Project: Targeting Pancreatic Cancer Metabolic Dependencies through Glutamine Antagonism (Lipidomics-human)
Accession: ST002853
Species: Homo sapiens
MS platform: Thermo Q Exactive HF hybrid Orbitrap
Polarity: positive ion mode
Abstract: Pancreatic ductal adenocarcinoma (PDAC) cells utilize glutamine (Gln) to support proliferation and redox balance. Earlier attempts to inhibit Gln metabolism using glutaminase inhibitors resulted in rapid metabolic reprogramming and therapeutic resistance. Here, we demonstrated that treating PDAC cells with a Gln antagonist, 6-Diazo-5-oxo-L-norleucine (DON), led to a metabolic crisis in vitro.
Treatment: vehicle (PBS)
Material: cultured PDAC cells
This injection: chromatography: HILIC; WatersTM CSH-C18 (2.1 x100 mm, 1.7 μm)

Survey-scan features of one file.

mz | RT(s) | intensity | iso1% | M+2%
242.0631 | 654 | 2.4e4 | - | -
77.7142 | 654 | 2.3e4 | - | -
332.6710 | 654 | 2.3e4 | - | -
121.5657 | 654 | 2.2e4 | - | -
77.7477 | 656 | 1.4e5 | - | -
121.4754 | 656 | 1.2e5 | - | -
428.0359 | 656 | 1.1e5 | - | -
121.4541 | 656 | 7.7e4 | - | -
389.1792 | 656 | 7.6e4 | - | -
77.7755 | 656 | 4.1e4 | - | -
486.1762 | 656 | 3.9e4 | - | -
77.7641 | 656 | 3.1e4 | - | -
98.9952 | 656 | 2.7e4 | - | -
121.4110 | 656 | 2.4e4 | - | -
77.7933 | 656 | 2.3e4 | - | -
128.0709 | 656 | 2.2e4 | - | -
121.5140 | 656 | 2.2e4 | - | -
77.7526 | 656 | 2.2e4 | - | -
216.0001 | 656 | 2.0e4 | - | -
77.7864 | 656 | 1.9e4 | - | -
263.1459 | 656 | 1.8e4 | - | -
121.4777 | 657 | 1.6e5 | - | -
121.5224 | 657 | 1.4e5 | - | -
77.7714 | 657 | 1.1e5 | - | -
121.5000 | 657 | 1.1e5 | - | -
77.7826 | 657 | 9.6e4 | - | -
121.4563 | 657 | 7.8e4 | - | -
132.4373 | 657 | 5.2e4 | - | -
131.7183 | 657 | 4.7e4 | - | -
77.7383 | 657 | 4.4e4 | - | -
77.7259 | 657 | 4.0e4 | - | -
485.8313 | 657 | 3.9e4 | - | -
105.0451 | 657 | 3.5e4 | - | -
130.0866 | 657 | 3.5e4 | - | -
121.4334 | 657 | 3.2e4 | - | -
77.7683 | 657 | 3.2e4 | - | -
133.0690 | 657 | 3.2e4 | - | -
184.0605 | 657 | 3.2e4 | - | -
77.7779 | 657 | 3.0e4 | - | -
77.7455 | 657 | 3.0e4 | - | -
121.5158 | 657 | 2.8e4 | - | -
93.4765 | 657 | 2.0e4 | - | -
232.0828 | 657 | 1.8e4 | - | -
77.7487 | 658 | 1.2e5 | - | -
131.7168 | 658 | 8.4e4 | - | -
77.7371 | 658 | 7.7e4 | - | -
132.4385 | 658 | 7.4e4 | - | -
212.0397 | 658 | 7.2e4 | - | -
121.5444 | 658 | 6.5e4 | - | -
154.0588 | 658 | 5.9e4 | - | -
405.2085 | 658 | 4.7e4 | - | -
87.0795 | 658 | 4.3e4 | - | -
77.7598 | 658 | 3.8e4 | - | -
115.0950 | 658 | 3.3e4 | - | -
143.0109 | 658 | 2.2e4 | - | -
121.4876 | 658 | 2.0e4 | - | -
121.5192 | 659 | 1.4e5 | - | -
121.4969 | 659 | 9.7e4 | - | -
485.9968 | 659 | 8.4e4 | - | -
343.1640 | 659 | 6.8e4 | - | -
72.0562 | 659 | 4.8e4 | - | -
130.1423 | 659 | 3.7e4 | - | -
77.7251 | 659 | 3.6e4 | - | -
359.2396 | 659 | 3.0e4 | - | -
339.3448 | 659 | 2.9e4 | - | -
170.0326 | 659 | 2.6e4 | - | -
121.4693 | 659 | 2.3e4 | - | -
115.0505 | 659 | 2.2e4 | - | -
129.0921 | 661 | 1.3e5 | 8 | -
77.7486 | 661 | 1.1e5 | - | -
90.0708 | 661 | 9.6e4 | - | -
136.0484 | 661 | 7.4e4 | - | -
121.5002 | 661 | 6.7e4 | - | -
121.5438 | 661 | 6.4e4 | - | -
131.7452 | 661 | 5.4e4 | - | -
236.0726 | 661 | 4.9e4 | - | -
132.4099 | 661 | 4.7e4 | - | -
140.0212 | 661 | 4.1e4 | - | -
120.1020 | 661 | 2.7e4 | - | -
156.0769 | 661 | 2.5e4 | - | -
117.0662 | 661 | 2.1e4 | - | -
93.4766 | 661 | 1.8e4 | - | -
90.0401 | 662 | 9.8e4 | - | -
121.5233 | 662 | 9.6e4 | - | -
121.4789 | 662 | 9.3e4 | - | -
244.0603 | 662 | 3.5e4 | - | -
340.1536 | 662 | 3.0e4 | - | -
169.0284 | 662 | 2.3e4 | - | -
137.0653 | 662 | 2.0e4 | - | -
210.0552 | 664 | 1.2e5 | - | -
121.4778 | 664 | 9.4e4 | - | -
134.0189 | 664 | 5.0e4 | - | -
209.0211 | 664 | 4.9e4 | - | -
262.0829 | 664 | 2.0e4 | - | -
130.0631 | 665 | 6.2e4 | - | -
193.0950 | 665 | 4.0e4 | - | -
137.9840 | 665 | 3.3e4 | - | -
93.0594 | 665 | 2.6e4 | - | -
91.0526 | 665 | 1.9e4 | - | -
130.9667 | 665 | 1.9e4 | - | -
84.0815 | 666 | 1.0e5 | - | -
233.9149 | 666 | 2.9e4 | - | -
265.1444 | 666 | 2.7e4 | - | -
167.9945 | 666 | 2.3e4 | - | -
219.0265 | 666 | 2.1e4 | - | -
205.0685 | 666 | 1.9e4 | - | -
230.0959 | 668 | 9.7e4 | - | -
252.0775 | 668 | 4.0e4 | - | -
214.0621 | 668 | 2.9e4 | - | -
383.1154 | 668 | 2.6e4 | - | -
140.0018 | 668 | 2.2e4 | - | -
234.0216 | 668 | 2.0e4 | - | -
186.1062 | 668 | 1.9e4 | - | -
128.9538 | 669 | 1.2e5 | - | -
96.9579 | 669 | 3.7e4 | - | -
162.9292 | 669 | 1.9e4 | - | -
212.0534 | 670 | 8.3e4 | - | -
233.0768 | 670 | 3.9e4 | - | -
235.9129 | 670 | 3.0e4 | - | -
144.9509 | 670 | 2.2e4 | - | -
278.1342 | 670 | 2.1e4 | - | -
144.9278 | 670 | 1.9e4 | - | -
130.9330 | 670 | 1.8e4 | - | -
172.0606 | 672 | 1.2e5 | - | -
181.0287 | 672 | 3.1e4 | - | -
180.9787 | 672 | 3.1e4 | - | -
144.0658 | 672 | 2.0e4 | - | -
140.0022 | 673 | 4.0e4 | - | -
147.0428 | 673 | 3.6e4 | - | -
235.1289 | 673 | 3.1e4 | - | -
73.0768 | 673 | 3.1e4 | - | -
120.1022 | 673 | 2.4e4 | - | -
130.0759 | 675 | 1.3e5 | - | -
147.1082 | 675 | 1.2e5 | - | -
398.1098 | 675 | 1.2e5 | 13 | -
203.1709 | 675 | 3.8e4 | - | -
377.1313 | 675 | 3.3e4 | - | -
344.0320 | 676 | 2.1e4 | - | -
169.0187 | 676 | 1.9e4 | - | -
169.9860 | 677 | 1.2e5 | - | -
191.0402 | 677 | 4.9e4 | - | -
358.1704 | 677 | 4.6e4 | - | -
406.1315 | 677 | 4.5e4 | - | -
125.9972 | 677 | 4.2e4 | - | -
467.1360 | 677 | 3.7e4 | - | -
92.0171 | 677 | 3.4e4 | - | -
166.0864 | 677 | 3.0e4 | - | -
546.1815 | 677 | 3.0e4 | - | -
295.1021 | 677 | 2.9e4 | - | -
228.2321 | 677 | 2.3e4 | - | -
90.0920 | 679 | 1.7e5 | - | -
152.0319 | 679 | 1.6e5 | - | -
185.0324 | 679 | 1.3e5 | - | -
246.0217 | 679 | 7.1e4 | - | -
204.9957 | 679 | 6.4e4 | - | -
121.5435 | 679 | 4.8e4 | - | -
207.1241 | 679 | 2.4e4 | - | -
127.0207 | 679 | 1.9e4 | - | -
113.1158 | 679 | 1.9e4 | - | -
84.0815 | 680 | 1.2e5 | - | -
77.7472 | 680 | 8.8e4 | - | -
330.1389 | 680 | 8.5e4 | - | -
77.7368 | 680 | 6.7e4 | - | -
471.0518 | 680 | 6.3e4 | - | -
77.7817 | 680 | 5.5e4 | - | -
121.5192 | 680 | 5.3e4 | - | -
204.2204 | 680 | 4.9e4 | - | -
108.0118 | 680 | 4.7e4 | - | -
103.9558 | 680 | 4.4e4 | - | -
382.3157 | 680 | 4.1e4 | - | -
310.0379 | 680 | 3.2e4 | - | -
115.1233 | 680 | 3.0e4 | - | -
85.0521 | 680 | 2.6e4 | - | -
130.4020 | 680 | 2.6e4 | - | -
202.0712 | 680 | 2.6e4 | - | -
493.0344 | 680 | 2.5e4 | - | -
368.0194 | 680 | 2.2e4 | - | -
244.9876 | 680 | 2.2e4 | - | -
146.6551 | 680 | 2.2e4 | - | -
267.0972 | 680 | 2.0e4 | - | -
121.5211 | 682 | 1.3e5 | - | -
77.7708 | 682 | 1.3e5 | - | -
121.4990 | 682 | 1.0e5 | - | -
77.7480 | 682 | 7.9e4 | - | -
77.7825 | 682 | 7.2e4 | - | -
225.0536 | 682 | 3.8e4 | - | -
171.1687 | 682 | 3.7e4 | - | -
121.5154 | 682 | 3.1e4 | - | -
130.3753 | 682 | 3.0e4 | - | -
147.4677 | 682 | 2.5e4 | - | -
304.1613 | 682 | 2.4e4 | - | -
315.1275 | 682 | 2.4e4 | - | -
100.0399 | 682 | 1.9e4 | - | -
77.7648 | 682 | 1.8e4 | - | -
123.9550 | 683 | 9.1e4 | - | -
167.0487 | 683 | 5.6e4 | - | -
251.0693 | 683 | 5.4e4 | - | -
146.6536 | 683 | 4.8e4 | - | -
147.5011 | 683 | 3.9e4 | - | -
171.1164 | 683 | 1.9e4 | - | -
